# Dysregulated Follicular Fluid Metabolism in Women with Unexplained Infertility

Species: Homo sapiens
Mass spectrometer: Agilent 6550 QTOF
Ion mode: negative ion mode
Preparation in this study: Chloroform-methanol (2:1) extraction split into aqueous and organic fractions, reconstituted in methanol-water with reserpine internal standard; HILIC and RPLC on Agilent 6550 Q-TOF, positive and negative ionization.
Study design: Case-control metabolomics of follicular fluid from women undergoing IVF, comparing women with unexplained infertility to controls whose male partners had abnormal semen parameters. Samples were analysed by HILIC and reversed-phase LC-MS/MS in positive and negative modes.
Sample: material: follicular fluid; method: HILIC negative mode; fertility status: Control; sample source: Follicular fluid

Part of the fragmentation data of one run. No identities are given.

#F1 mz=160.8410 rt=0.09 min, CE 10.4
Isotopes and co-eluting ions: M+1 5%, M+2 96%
# weak [≤ 15 %]
161.026
# strong [> 15 %]
160.843

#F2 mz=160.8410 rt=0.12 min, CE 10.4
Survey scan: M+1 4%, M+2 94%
# strong [> 15 %]
143.862 / 160.841

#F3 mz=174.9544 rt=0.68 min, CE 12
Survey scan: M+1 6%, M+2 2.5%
# weak [≤ 15 %]
116.928 / 118.947 / 118.966 / 119.016 / 130.931 / 131.957 / 132.963 / 132.991 / 133.027 / 147.967
# strong [> 15 %]
102.970 / 130.953 / 130.966

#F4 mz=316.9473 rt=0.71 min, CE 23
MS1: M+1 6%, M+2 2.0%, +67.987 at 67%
# strong [> 15 %]
112.985

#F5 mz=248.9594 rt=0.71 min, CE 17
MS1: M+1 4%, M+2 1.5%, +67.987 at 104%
# weak [≤ 15 %]
180.913 / 185.124 / 188.055 / 242.255
# strong [> 15 %]
112.983

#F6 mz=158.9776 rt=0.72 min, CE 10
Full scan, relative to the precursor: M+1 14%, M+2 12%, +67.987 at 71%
# strong [> 15 %]
114.990 / 115.989 / 116.970 / 118.031 / 158.974

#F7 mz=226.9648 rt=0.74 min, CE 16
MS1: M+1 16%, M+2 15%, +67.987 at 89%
# weak [≤ 15 %]
116.988 / 143.011 / 158.965
# strong [> 15 %]
114.970 / 114.987 / 115.990

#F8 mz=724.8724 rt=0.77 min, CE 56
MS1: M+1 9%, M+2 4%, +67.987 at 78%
# weak [≤ 15 %]
180.971
# strong [> 15 %]
112.985

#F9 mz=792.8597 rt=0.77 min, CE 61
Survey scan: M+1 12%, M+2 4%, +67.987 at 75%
# weak [≤ 15 %]
180.972 / 248.960
# strong [> 15 %]
112.984

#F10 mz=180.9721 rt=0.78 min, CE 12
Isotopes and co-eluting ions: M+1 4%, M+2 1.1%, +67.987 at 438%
# strong [> 15 %]
112.972

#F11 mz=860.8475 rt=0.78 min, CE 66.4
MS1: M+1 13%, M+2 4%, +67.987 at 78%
# weak [≤ 15 %]
180.971 / 248.961
# strong [> 15 %]
112.985

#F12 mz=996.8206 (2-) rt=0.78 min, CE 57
# weak [≤ 15 %]
113.987 / 384.882 / 384.933 / 452.919 / 520.911
# strong [> 15 %]
112.985 / 180.972 / 248.960 / 316.946

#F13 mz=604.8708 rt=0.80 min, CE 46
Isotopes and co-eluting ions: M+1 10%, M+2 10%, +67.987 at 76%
# strong [> 15 %]
112.984

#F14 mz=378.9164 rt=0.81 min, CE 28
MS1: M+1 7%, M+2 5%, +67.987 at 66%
# weak [≤ 15 %]
115.993 / 174.086 / 175.947 / 176.043 / 176.942 / 182.986
# strong [> 15 %]
114.986 / 130.964 / 174.957

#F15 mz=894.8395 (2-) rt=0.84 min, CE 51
# weak [≤ 15 %]
180.939 / 181.976
# strong [> 15 %]
112.985 / 180.969 / 248.959 / 316.946 / 384.934

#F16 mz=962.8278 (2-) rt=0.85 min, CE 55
# weak [≤ 15 %]
114.986 / 317.951 / 452.920 / 520.905 / 588.893
# strong [> 15 %]
112.984 / 180.973 / 248.959 / 316.946 / 384.935

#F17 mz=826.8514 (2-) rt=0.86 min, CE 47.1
# weak [≤ 15 %]
180.941 / 316.896 / 384.933
# strong [> 15 %]
112.985 / 180.973 / 248.959 / 316.947

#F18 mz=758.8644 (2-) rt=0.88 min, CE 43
# weak [≤ 15 %]
158.975 / 180.945 / 216.098 / 238.093 / 239.090 / 295.032 / 295.050 / 305.076 / 316.948 / 374.048
# strong [> 15 %]
112.984 / 180.971 / 237.090 / 248.958

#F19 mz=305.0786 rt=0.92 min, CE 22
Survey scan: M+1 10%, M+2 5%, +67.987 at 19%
# weak [≤ 15 %]
238.092 / 239.087
# strong [> 15 %]
237.091

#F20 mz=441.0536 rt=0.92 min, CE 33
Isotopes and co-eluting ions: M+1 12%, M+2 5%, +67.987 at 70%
# weak [≤ 15 %]
112.983 / 238.096 / 239.092
# strong [> 15 %]
237.091

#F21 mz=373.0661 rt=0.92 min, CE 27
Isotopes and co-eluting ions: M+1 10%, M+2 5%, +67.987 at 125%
# weak [≤ 15 %]
238.094 / 239.088
# strong [> 15 %]
237.090

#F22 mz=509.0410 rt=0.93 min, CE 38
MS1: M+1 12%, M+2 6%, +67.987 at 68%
# weak [≤ 15 %]
238.091
# strong [> 15 %]
112.985 / 237.091

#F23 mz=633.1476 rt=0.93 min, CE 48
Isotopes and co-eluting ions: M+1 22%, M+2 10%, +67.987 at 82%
# weak [≤ 15 %]
238.094 / 239.087
# strong [> 15 %]
237.090

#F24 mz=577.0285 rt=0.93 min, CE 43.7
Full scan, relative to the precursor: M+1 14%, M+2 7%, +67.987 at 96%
# weak [≤ 15 %]
112.981 / 305.078
# strong [> 15 %]
237.091 / 238.095

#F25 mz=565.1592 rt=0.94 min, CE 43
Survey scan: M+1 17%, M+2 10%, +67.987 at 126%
# weak [≤ 15 %]
238.093 / 239.086
# strong [> 15 %]
237.091

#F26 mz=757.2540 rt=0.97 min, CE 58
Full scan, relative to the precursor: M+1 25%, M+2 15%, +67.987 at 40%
# weak [≤ 15 %]
238.093
# strong [> 15 %]
237.091

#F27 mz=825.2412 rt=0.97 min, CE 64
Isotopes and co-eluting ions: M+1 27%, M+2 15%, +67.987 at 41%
# weak [≤ 15 %]
238.094 / 239.090
# strong [> 15 %]
237.090

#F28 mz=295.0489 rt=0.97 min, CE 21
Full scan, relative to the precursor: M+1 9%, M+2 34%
# weak [≤ 15 %]
238.094
# strong [> 15 %]
237.090

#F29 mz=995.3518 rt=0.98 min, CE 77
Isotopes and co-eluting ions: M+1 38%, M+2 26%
# weak [≤ 15 %]
238.094 / 239.088
# strong [> 15 %]
237.091

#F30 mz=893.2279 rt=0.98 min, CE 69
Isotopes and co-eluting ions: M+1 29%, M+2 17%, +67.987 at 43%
# weak [≤ 15 %]
238.093 / 239.087
# strong [> 15 %]
237.089
